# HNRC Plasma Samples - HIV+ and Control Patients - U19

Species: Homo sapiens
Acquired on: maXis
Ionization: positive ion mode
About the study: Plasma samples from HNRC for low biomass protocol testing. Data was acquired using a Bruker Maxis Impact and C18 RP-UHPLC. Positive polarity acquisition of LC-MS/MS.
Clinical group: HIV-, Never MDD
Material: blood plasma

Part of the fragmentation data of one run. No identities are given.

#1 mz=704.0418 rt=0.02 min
pk 644.0111 100
pk 645.0073 16
pk 602.0261 16
pk 685.9775 4

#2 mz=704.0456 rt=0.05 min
pk 644.0102 100
pk 645.0176 21
pk 622.0184 12
pk 602.0326 11
pk 84.9615 6
pk 547.8222 4
pk 685.9868 4

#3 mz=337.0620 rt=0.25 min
pk 337.0616 100
pk 279.0563 78
pk 204.0246 65
pk 132.0032 55
pk 146.0183 37
pk 203.0766 32
pk 178.0083 28
pk 175.0457 24
pk 233.0514 19
pk 138.0531 13
pk 217.0553 12
pk 160.0345 12
pk 261.0461 10
pk 221.0509 10
pk 247.0655 10
pk 280.0611 9
pk 221.0878 7
pk 164.0288 7
pk 205.0276 6
pk 189.0609 6
pk 235.0672 6
pk 203.0400 4
pk 182.0427 4
pk 190.0069 4
pk 103.9830 4
pk 134.0188 4
pk 162.0500 3
pk 177.0601 3

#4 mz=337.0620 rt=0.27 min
pk 337.0617 100
pk 204.0239 86
pk 279.0573 77
pk 132.0028 58
pk 146.0186 38
pk 203.0769 27
pk 178.0075 20
pk 138.0536 20
pk 175.0459 19
pk 233.0514 19
pk 221.0515 16
pk 261.0424 14
pk 160.0334 10
pk 164.0297 9
pk 280.0576 8
pk 235.0702 8
pk 217.0552 8
pk 189.0610 7
pk 134.0196 7
pk 182.0426 7
pk 289.0632 6
pk 247.0642 6
pk 231.0556 6
pk 203.0461 6
pk 190.0086 5
pk 221.0878 4
pk 187.0432 4
pk 317.0579 4

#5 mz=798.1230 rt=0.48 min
pk 160.0751 100
pk 177.1020 18
pk 161.0775 17
pk 622.0303 16
pk 623.0359 4

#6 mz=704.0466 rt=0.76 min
pk 644.0090 100
pk 645.0074 19
pk 602.0272 10
pk 84.0815 4
pk 646.0242 4

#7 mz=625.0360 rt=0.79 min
pk 622.0291 100
pk 623.0318 20
pk 540.0057 12
pk 477.9886 5
pk 558.0168 4

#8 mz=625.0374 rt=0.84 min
pk 622.0287 100
pk 623.0322 19
pk 540.0069 12
pk 477.9892 5
pk 558.0180 4

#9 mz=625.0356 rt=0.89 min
pk 622.0287 100
pk 623.0311 19
pk 540.0061 13
pk 477.9896 5
pk 558.0174 4

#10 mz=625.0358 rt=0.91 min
pk 622.0289 100
pk 623.0322 19
pk 540.0069 12
pk 477.9894 5
pk 558.0176 4

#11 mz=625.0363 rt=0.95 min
pk 622.0287 100
pk 623.0315 19
pk 540.0063 12
pk 477.9893 4
pk 558.0165 4

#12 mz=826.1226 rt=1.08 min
pk 622.0292 100
pk 188.0704 30
pk 205.0974 14
pk 623.0312 14
pk 189.0729 4

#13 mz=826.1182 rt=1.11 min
pk 622.0287 100
pk 188.0706 34
pk 623.0327 15
pk 205.0969 13
pk 189.0737 5

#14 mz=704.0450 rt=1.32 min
pk 644.0097 100
pk 602.0215 18
pk 645.0193 12
pk 622.0272 8
pk 644.9770 5

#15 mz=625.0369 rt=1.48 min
pk 622.0289 100
pk 623.0320 19
pk 540.0065 12
pk 477.9893 5
pk 558.0165 4

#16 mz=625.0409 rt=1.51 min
pk 622.0288 100
pk 623.0312 20
pk 540.0061 12
pk 477.9894 5
pk 558.0156 4

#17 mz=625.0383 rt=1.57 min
pk 622.0287 100
pk 623.0314 19
pk 540.0064 12
pk 477.9893 4
pk 558.0173 4

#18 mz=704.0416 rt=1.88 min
pk 644.0101 100
pk 645.0142 23
pk 84.0821 7
pk 582.0162 7
pk 622.0134 5

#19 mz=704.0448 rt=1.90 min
pk 644.0091 100
pk 645.0121 18
pk 622.0224 7
pk 602.0255 5
pk 582.0334 4
pk 685.9628 4

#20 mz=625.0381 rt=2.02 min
pk 622.0286 100
pk 623.0314 20
pk 540.0057 12
pk 477.9892 4
pk 558.0164 4

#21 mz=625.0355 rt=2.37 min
pk 622.0287 100
pk 623.0316 19
pk 540.0068 11
pk 477.9890 4
pk 558.0178 4

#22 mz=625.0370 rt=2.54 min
pk 622.0286 100
pk 623.0318 19
pk 540.0070 12
pk 477.9895 4
pk 558.0174 4

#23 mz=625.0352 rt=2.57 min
pk 622.0287 100
pk 623.0317 19
pk 540.0066 12
pk 477.9898 5
pk 558.0174 4

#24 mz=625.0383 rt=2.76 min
pk 622.0289 100
pk 623.0319 19
pk 540.0064 12
pk 477.9901 5
pk 558.0175 4

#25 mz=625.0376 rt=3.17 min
pk 622.0287 100
pk 623.0321 19
pk 540.0061 12
pk 477.9898 5
pk 558.0157 4

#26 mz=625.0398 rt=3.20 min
pk 622.0287 100
pk 623.0319 19
pk 540.0059 12
pk 477.9897 5
pk 558.0161 4

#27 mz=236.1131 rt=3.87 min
pk 193.0850 100
pk 179.0700 65
pk 165.0548 51
pk 147.0801 23
pk 133.0650 14
pk 175.0747 14
pk 178.0624 13
pk 147.0433 11
pk 105.0688 7
pk 117.0683 7
pk 149.0956 6
pk 93.0688 6
pk 161.0595 6
pk 149.0608 6
pk 151.0348 5
pk 119.0490 5
pk 183.0669 5
pk 91.0538 5
pk 151.0751 4
pk 119.0865 4
pk 148.0944 4
pk 121.0636 4
pk 121.1041 3
pk 139.0735 3
pk 180.0721 3
pk 193.0539 3

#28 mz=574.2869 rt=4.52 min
pk 216.1215 100
pk 360.1668 73
pk 159.0650 52
pk 574.2850 31
pk 123.1175 25
pk 217.1242 10
pk 361.1640 8
pk 99.0426 7
pk 320.1373 5
pk 242.1401 5
pk 218.1227 5
pk 115.0379 5
pk 386.1803 4
pk 420.8759 4
pk 572.0261 4

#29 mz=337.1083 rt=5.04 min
pk 337.1098 100
pk 317.1030 12
pk 289.1092 11
pk 282.0653 3
pk 290.1133 3
pk 234.0608 3
pk 274.0839 2
pk 318.1083 2
pk 119.0840 2
pk 319.1124 1
pk 309.1096 1
pk 227.0544 1
pk 239.0603 1
pk 322.0859 1
pk 207.0589 1
pk 226.0735 1
pk 302.0794 1

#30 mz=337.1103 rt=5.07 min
pk 337.1104 100
pk 317.0981 13
pk 220.1786 7
pk 163.1066 7
pk 199.0600 5

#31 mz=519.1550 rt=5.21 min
pk 271.0861 100
pk 253.0747 67
pk 235.0638 44
pk 315.0742 14
pk 254.0751 12
pk 272.0917 12
pk 289.0992 9
pk 297.0623 8
pk 236.0680 7
pk 431.1742 6
pk 181.0867 6
pk 475.1601 5
pk 279.0564 5
pk 275.0779 5
pk 276.0792 4
pk 217.0737 4
pk 288.0065 4
pk 227.0998 4
pk 209.0868 3
pk 281.1084 3
pk 347.2440 3
pk 131.0013 3
pk 301.0287 3
pk 281.1372 3
pk 318.1529 3

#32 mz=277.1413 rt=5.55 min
pk 201.0469 100
pk 219.0582 67
pk 149.0217 10
pk 183.0374 8
pk 220.0576 8
pk 84.9574 7

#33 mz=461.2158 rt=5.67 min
pk 268.2629 100
pk 226.2523 43
pk 286.2699 14
pk 269.2668 13
pk 141.0196 7
pk 227.2572 7
pk 111.1184 6
pk 354.9088 6
pk 267.1745 5
pk 342.2903 5

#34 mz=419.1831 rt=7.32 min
pk 419.1826 100
pk 146.9806 15
pk 285.1154 7
pk 133.1028 7
pk 321.1447 5
pk 359.1939 5
pk 341.1830 4
pk 286.1174 4

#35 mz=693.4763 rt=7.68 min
pk 693.4761 100

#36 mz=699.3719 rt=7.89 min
pk 439.3432 100
pk 440.3466 30
pk 99.0422 17
pk 395.3118 14
pk 109.1023 9
pk 267.2673 7
pk 341.3131 6
pk 278.9440 6
pk 99.0825 5

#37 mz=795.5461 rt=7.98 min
pk 795.5437 100
pk 793.4932 3

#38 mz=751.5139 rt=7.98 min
pk 751.5194 100
pk 491.3706 2

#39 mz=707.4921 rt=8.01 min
pk 707.4920 100
pk 644.0164 1

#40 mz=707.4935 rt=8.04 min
pk 707.4918 100
pk 644.0172 2

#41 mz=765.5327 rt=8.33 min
pk 765.5333 100
pk 765.4182 4

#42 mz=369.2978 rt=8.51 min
pk 369.2972 100
pk 82.9449 5

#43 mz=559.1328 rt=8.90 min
pk 559.1313 100
pk 357.0677 5
pk 301.0586 5
pk 223.0648 4
pk 225.0536 4
pk 299.0622 3
pk 355.0755 3
pk 224.0653 2
pk 358.0735 2
pk 286.0139 2
pk 356.0721 2
pk 285.0287 2
pk 300.0637 2
pk 268.9850 2
pk 543.3967 2
pk 283.0511 2
pk 80.9464 1
pk 359.0679 1
pk 302.0629 1
pk 557.4168 1
pk 81.0716 1
pk 267.0040 1

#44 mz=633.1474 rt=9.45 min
pk 633.1469 100
pk 357.0656 16
pk 227.0415 9
pk 223.0607 8
pk 225.0653 7
pk 355.0700 7
pk 356.0698 7
pk 301.0596 6
pk 358.0608 5

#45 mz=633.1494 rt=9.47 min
pk 633.1481 100
pk 357.0697 12
pk 301.0596 5
pk 356.0710 5
pk 355.0700 5
pk 299.0656 4
pk 225.0456 4
pk 224.0624 4
pk 361.0247 4
pk 223.0639 4
pk 285.0104 3
pk 300.0642 3
pk 287.0055 2
pk 373.0974 2
pk 268.9913 2
pk 283.0498 2
pk 360.0290 2
pk 358.0663 1
pk 359.0616 1
pk 359.0287 1
pk 286.0090 1
pk 167.0502 1
pk 227.0393 1
pk 341.0231 1
pk 362.0272 1
pk 73.0477 1
pk 281.0547 1
pk 342.0210 1

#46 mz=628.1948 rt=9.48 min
pk 355.0703 100
pk 223.0638 59
pk 299.0618 45
pk 356.0703 33
pk 285.0101 31
pk 359.0287 24
pk 357.0686 24
pk 371.1007 20
pk 225.0421 19
pk 281.0503 15
pk 224.0636 14
pk 266.9973 13
pk 300.0635 12
pk 286.0081 11
pk 372.1003 10
pk 429.0858 9
pk 341.0164 8
pk 301.0603 8
pk 297.0813 8
pk 360.0316 7
pk 149.0456 6
pk 207.0322 6
pk 303.0199 5
pk 287.0070 5
pk 167.0571 5
pk 282.0512 5
pk 361.0304 4
pk 430.0935 4

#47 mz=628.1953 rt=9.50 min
pk 355.0696 100
pk 223.0638 60
pk 299.0612 49
pk 285.0089 44
pk 356.0697 37
pk 225.0426 27
pk 359.0273 22
pk 371.0991 19
pk 281.0514 18
pk 357.0677 18
pk 224.0636 14
pk 300.0626 13
pk 360.0320 12
pk 266.9986 12
pk 286.0108 11
pk 341.0166 10
pk 207.0332 8
pk 73.0467 8
pk 429.0893 8
pk 301.0588 7
pk 297.0819 7
pk 149.0455 6
pk 226.0426 6
pk 303.0174 5
pk 167.0547 5
pk 625.0298 5
pk 372.0997 5
pk 267.9977 5

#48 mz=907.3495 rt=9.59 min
pk 907.3521 100
pk 283.0167 2
pk 625.5178 1
pk 886.3596 1
pk 515.2093 1
pk 887.3680 1
pk 650.2184 1

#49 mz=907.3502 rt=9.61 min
pk 907.3494 100
pk 886.3723 1
pk 515.1964 1
pk 887.3806 1
pk 119.0850 1
pk 283.0162 1

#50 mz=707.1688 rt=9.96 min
pk 707.1692 100
pk 355.0708 6
pk 357.0686 5
pk 356.0685 5
pk 223.0647 4
pk 373.0996 4
pk 361.0298 3
pk 359.0270 3
pk 224.0631 3
pk 299.0625 3
pk 301.0596 3
pk 360.0309 2
pk 287.0092 2
pk 372.1009 2
pk 358.0656 2
pk 227.0394 2
pk 362.0209 2
pk 285.0168 2
pk 300.0623 1
pk 225.0614 1
pk 281.0497 1
pk 371.1012 1
pk 149.0437 1
pk 447.1271 1
pk 431.0812 1
pk 432.0938 1
pk 282.0450 1
pk 73.0480 1

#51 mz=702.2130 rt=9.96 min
pk 355.0694 100
pk 223.0634 43
pk 299.0617 41
pk 359.0298 34
pk 356.0705 30
pk 429.0886 27
pk 371.1012 26
pk 357.0677 20
pk 285.0105 18
pk 341.0179 16
pk 360.0266 16
pk 300.0634 14
pk 225.0439 12
pk 224.0642 12
pk 281.0538 11
pk 430.0909 11
pk 361.0246 10
pk 372.1029 8
pk 301.0574 8
pk 167.0575 8
pk 431.0891 7
pk 373.0910 7
pk 149.0453 7
pk 297.0827 6
pk 286.0120 6
pk 73.0451 6
pk 445.1160 6
pk 282.0513 6
